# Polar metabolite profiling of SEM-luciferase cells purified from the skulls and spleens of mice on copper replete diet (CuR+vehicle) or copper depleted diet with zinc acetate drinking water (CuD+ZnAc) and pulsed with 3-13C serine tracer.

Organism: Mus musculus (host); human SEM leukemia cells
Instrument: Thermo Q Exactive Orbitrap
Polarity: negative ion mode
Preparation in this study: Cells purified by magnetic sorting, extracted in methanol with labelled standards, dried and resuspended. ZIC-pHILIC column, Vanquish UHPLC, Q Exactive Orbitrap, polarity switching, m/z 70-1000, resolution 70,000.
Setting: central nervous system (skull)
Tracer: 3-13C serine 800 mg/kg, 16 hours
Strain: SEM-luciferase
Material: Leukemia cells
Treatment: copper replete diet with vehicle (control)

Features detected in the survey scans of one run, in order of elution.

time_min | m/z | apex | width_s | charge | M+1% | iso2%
2.07 | 269.132 | 1.0e6 | 39 | 1 | 29 | -
2.07 | 344.037 | 1.0e6 | 20 | 2 | 35 | -
2.07 | 514.675 | 7.8e5 | 16 | - | - | -
2.07 | 207.140 | 3.9e5 | 23 | - | - | -
2.07 | 322.074 | 3.8e5 | 5 | - | - | -
2.07 | 215.166 | 3.5e5 | 23 | - | - | -
2.07 | 255.161 | 3.4e5 | 21 | - | - | -
2.07 | 388.189 | 3.3e5 | 11 | - | - | -
2.07 | 135.971 | 3.2e5 | 11 | - | - | -
2.07 | 359.173 | 2.9e5 | 11 | - | - | -
2.07 | 421.038 | 2.9e5 | 9 | - | - | -
2.07 | 478.296 | 2.3e5 | 13 | - | - | -
2.07 | 367.214 | 2.2e5 | 7 | - | - | -
2.08 | 646.248 | 2.5e6 | 15 | 1 | 53 | -
2.08 | 219.176 | 1.1e6 | 24 | - | - | -
2.08 | 201.114 | 6.9e5 | 23 | - | - | -
2.08 | 211.135 | 6.7e5 | 22 | - | - | -
2.08 | 177.093 | 6.0e5 | 15 | - | - | -
2.08 | 199.135 | 5.9e5 | 25 | - | - | -
2.08 | 214.010 | 5.8e5 | 17 | - | - | -
2.08 | 582.344 | 5.3e5 | 22 | - | - | -
2.08 | 501.293 | 5.1e5 | 17 | - | - | -
2.08 | 413.065 | 5.1e5 | 10 | - | - | -
2.08 | 354.205 | 5.0e5 | 7 | - | - | -
2.08 | 389.129 | 4.2e5 | 15 | - | - | -
2.08 | 271.192 | 3.6e5 | 14 | - | - | -
2.08 | 213.114 | 3.6e5 | 18 | - | - | -
2.08 | 299.150 | 3.3e5 | 16 | - | - | -
2.08 | 245.140 | 3.3e5 | 11 | - | - | -
2.08 | 247.171 | 3.1e5 | 22 | - | - | -
2.08 | 85.030 | 3.0e5 | 42 | - | - | -
2.08 | 541.288 | 2.4e5 | 13 | - | - | -
2.08 | 256.193 | 2.3e5 | 9 | - | - | -
2.10 | 322.619 | 1.4e6 | 11 | 2 | 32 | -
2.10 | 221.083 | 1.4e6 | 41 | - | - | -
2.10 | 515.682 | 6.3e5 | 26 | 2 | 75 | -
2.10 | 201.023 | 5.1e5 | 8 | - | - | -
2.10 | 201.150 | 4.4e5 | 23 | - | - | -
2.10 | 114.937 | 4.2e5 | 39 | - | - | -
2.10 | 293.140 | 3.8e5 | 53 | - | - | -
